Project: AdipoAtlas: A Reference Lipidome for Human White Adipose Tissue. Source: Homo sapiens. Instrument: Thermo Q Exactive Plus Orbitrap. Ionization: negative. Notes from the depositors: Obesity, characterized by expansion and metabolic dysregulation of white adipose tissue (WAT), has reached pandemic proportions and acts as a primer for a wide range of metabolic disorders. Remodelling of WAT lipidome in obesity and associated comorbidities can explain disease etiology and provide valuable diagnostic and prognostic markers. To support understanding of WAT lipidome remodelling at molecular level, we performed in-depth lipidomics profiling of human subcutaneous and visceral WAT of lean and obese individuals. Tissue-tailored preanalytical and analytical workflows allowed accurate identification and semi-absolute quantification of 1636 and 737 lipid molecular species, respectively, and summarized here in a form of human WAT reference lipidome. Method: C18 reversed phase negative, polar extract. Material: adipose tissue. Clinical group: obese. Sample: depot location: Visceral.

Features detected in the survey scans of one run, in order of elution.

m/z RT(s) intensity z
923.647 1144 2.9e5 1
722.513 1144 2.0e5 1
816.613 1144 1.6e5 1
748.528 1144 7.3e4 1
941.683 1144 6.4e4 -
966.695 1145 4.6e4 1
226.966 1146 2.0e5 -
858.623 1146 1.5e5 -
940.680 1146 1.1e5 -
134.865 1147 7.7e5 -
939.603 1148 1.1e5 1
859.626 1148 8.6e4 -
770.570 1148 7.7e4 1
608.562 1148 5.9e4 -
871.615 1149 3.1e5 1
776.560 1149 8.3e4 -
852.657 1150 4.2e4 -
805.635 1151 2.7e5 1
743.604 1152 5.6e4 1
806.592 1153 8.0e5 -
134.865 1153 7.1e5 -
752.560 1153 3.2e5 1
609.557 1153 1.5e5 1
808.598 1153 1.0e5 1
820.548 1153 4.3e4 -
239.059 1154 5.5e4 -
313.078 1155 4.9e4 -
134.865 1156 7.1e5 -
900.594 1158 5.9e5 1
807.595 1158 3.8e5 -
897.631 1158 2.3e5 1
968.582 1158 2.0e5 1
800.626 1158 1.3e5 1
874.579 1158 1.1e5 1
772.586 1158 8.7e4 1
822.579 1158 6.5e4 1
1249.814 1158 6.0e4 1
962.564 1158 4.3e4 -
1037.572 1158 4.1e4 -
812.542 1158 2.1e5 1
612.557 1158 1.2e5 1
698.513 1158 9.8e4 1
714.544 1158 9.3e4 1
965.618 1158 7.6e4 1
880.529 1158 7.2e4 1
769.620 1158 4.4e4 1
226.966 1160 2.3e5 -
1036.569 1162 7.5e4 -
1381.856 1162 4.5e4 1
826.641 1163 7.0e4 1
1104.556 1163 4.1e4 -
134.865 1164 8.3e5 -
677.592 1165 4.4e4 1
135.010 1167 6.7e4 -
105.017 1168 8.0e4 -
256.955 1168 5.7e4 -
104.021 1168 4.4e4 -
160.976 1169 1.2e5 -
624.557 1171 2.1e5 1
780.582 1171 6.0e4 1
158.978 1171 9.2e5 -
316.948 1172 9.0e5 -
846.563 1172 7.6e4 -
116.921 1173 6.2e4 -
778.575 1174 4.1e5 -
139.007 1175 3.1e5 -
648.593 1175 8.9e4 -
668.546 1175 5.0e4 1
666.540 1175 4.4e4 -
779.579 1175 2.1e5 -
709.543 1175 1.5e5 -
650.573 1175 1.5e5 1
875.686 1175 9.1e4 1
708.547 1175 4.3e4 -
639.520 1177 1.2e5 1
629.492 1177 9.9e4 1
665.536 1177 9.7e4 -
159.975 1178 7.9e4 -
265.148 1178 4.1e4 -
158.978 1178 1.1e6 -
683.527 1178 4.8e5 1
115.921 1178 4.7e5 -
100.933 1178 2.9e5 -
682.531 1178 1.2e5 -
293.176 1178 1.1e5 -
304.914 1178 9.8e4 -
676.588 1178 9.7e4 -
712.553 1178 9.2e4 1
655.507 1178 8.9e4 1
227.967 1178 8.3e4 -
228.963 1178 8.2e4 -
440.889 1178 8.1e4 -
984.706 1178 7.7e4 1
288.936 1178 6.9e4 -
710.546 1178 6.4e4 1
872.683 1178 6.3e4 1
716.523 1178 6.0e4 1
243.947 1178 4.4e4 -
649.597 1178 4.1e4 -
596.562 1179 1.5e5 1
658.517 1179 6.9e4 -
158.975 1179 6.1e5 -
1178.778 1179 1.3e5 1
766.539 1179 1.1e5 1
528.450 1179 1.0e5 1
316.887 1179 4.1e4 -
310.931 1180 5.2e5 1
294.953 1180 2.7e5 -
332.922 1180 5.9e4 -
322.904 1180 9.0e4 -
508.876 1181 5.6e4 -
527.447 1181 2.2e5 -
249.964 1181 7.4e4 -
453.926 1182 4.1e4 -
390.892 1182 5.8e4 -
402.885 1182 4.8e4 -
385.939 1182 4.8e4 -
458.879 1182 4.5e4 -
316.948 1183 1.2e6 -
362.941 1183 2.9e5 1
164.927 1183 1.1e5 -
372.901 1183 6.4e4 -
300.902 1183 5.4e4 -
384.935 1184 5.9e5 -
378.918 1184 5.4e5 1
514.893 1184 2.4e5 -
613.552 1184 1.7e5 -
254.917 1184 1.2e5 -
186.929 1184 1.2e5 -
374.906 1184 1.0e5 -
640.571 1184 4.9e4 -
170.944 1184 4.5e4 -
101.934 1184 4.3e4 -
238.932 1184 1.8e5 -
718.855 1184 4.7e4 -
333.938 1184 4.6e4 -
446.906 1185 3.0e5 1
306.919 1185 1.9e5 -
317.951 1185 7.8e4 -
240.929 1185 5.9e4 -
468.896 1185 5.8e4 -
400.909 1185 4.0e4 -
452.923 1185 4.3e5 -
612.549 1185 3.8e5 -
520.910 1185 2.8e5 1
588.897 1185 1.7e5 1
129.976 1185 1.6e5 -
160.976 1185 1.6e5 -
674.609 1185 1.6e5 1
582.881 1185 1.5e5 -
639.568 1185 1.2e5 -
614.546 1185 1.1e5 1
805.645 1185 8.7e4 -
104.954 1185 8.7e4 -
657.513 1185 8.4e4 -
650.868 1185 8.1e4 -
430.928 1185 7.7e4 -
368.889 1185 7.2e4 -
510.881 1185 6.9e4 -
656.885 1185 6.8e4 -
308.916 1185 6.8e4 -
576.864 1185 5.2e4 -
498.916 1185 4.5e4 -
364.938 1185 4.5e4 -
780.592 1185 4.4e4 1
296.951 1185 4.1e4 -
102.957 1186 2.5e5 -
442.894 1186 9.2e4 -
504.864 1186 4.3e4 -
232.915 1186 5.0e4 -
578.869 1187 4.6e4 -
436.877 1187 4.3e4 -
100.904 1189 1.4e5 -
885.631 1189 1.2e5 1
664.589 1189 7.4e5 1
817.644 1189 4.9e5 1
654.560 1189 1.3e5 -
1263.830 1189 1.2e5 1
1085.717 1189 6.9e4 -
742.539 1189 4.8e4 -
953.618 1189 4.5e4 1
656.556 1189 4.2e4 -
102.902 1191 8.9e4 -
932.522 1191 5.7e4 -
846.668 1191 5.3e4 1
1016.725 1192 3.7e5 1
666.595 1192 7.8e4 -
239.060 1193 4.9e4 -
730.566 1194 1.3e5 1
797.551 1194 1.0e5 -
160.976 1194 1.4e5 -
864.534 1194 9.1e4 1
1018.731 1194 8.5e4 -
702.544 1194 6.4e4 -
146.961 1195 2.1e5 -
112.987 1195 4.3e4 -
134.865 1196 1.2e6 -
680.575 1196 1.1e6 1
843.659 1196 7.2e5 1
729.563 1196 5.8e5 -
